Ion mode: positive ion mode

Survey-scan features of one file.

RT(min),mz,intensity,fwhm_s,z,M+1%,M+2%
0.81,503.107,3.7e4,3,-,-,-
0.82,521.509,6.0e4,4,-,-,-
0.82,530.429,4.5e4,4,-,-,-
0.82,537.166,3.7e4,6,-,-,-
0.84,508.441,6.4e4,5,-,-,-
0.88,586.358,1.1e5,9,-,-,-
0.88,562.527,8.4e4,8,-,-,-
0.88,568.332,7.6e4,4,-,-,-
0.91,562.377,1.0e5,9,-,-,-
0.91,566.490,8.6e4,6,-,-,-
0.91,584.524,7.7e4,4,-,-,-
0.91,554.550,7.6e4,9,-,-,-
0.92,574.320,1.1e5,9,-,-,-
0.92,565.426,9.3e4,9,-,-,-
0.94,579.439,1.6e5,9,-,-,-
0.94,575.440,6.5e4,3,-,-,-
0.96,565.480,1.4e5,9,-,-,-
0.96,594.506,1.2e5,6,-,-,-
0.96,583.469,1.0e5,9,-,-,-
0.96,593.544,9.6e4,9,-,-,-
0.96,560.385,8.5e4,9,-,-,-
0.97,577.442,2.7e5,9,-,-,-
0.97,569.569,1.1e5,8,-,-,-
0.98,591.440,1.8e5,6,1,39,-
0.98,590.428,1.3e5,9,-,-,-
0.98,567.572,1.3e5,9,-,-,-
0.98,575.104,1.2e5,9,-,-,-
0.99,585.450,8.9e5,9,-,-,-
0.99,591.532,6.6e5,9,-,-,-
0.99,553.378,2.8e5,9,-,-,-
0.99,577.455,1.9e5,9,-,-,-
0.99,559.409,1.8e5,9,-,-,-
0.99,564.537,1.2e5,9,-,-,-
0.99,567.525,9.9e4,9,-,-,-
0.99,577.127,9.4e4,5,-,-,-
1.00,595.471,3.2e6,9,-,-,-
1.00,563.503,1.9e6,9,1,40,-
1.00,575.430,1.2e5,9,-,-,-
1.00,571.432,8.0e4,4,-,-,-
1.01,598.490,1.1e6,9,-,-,-
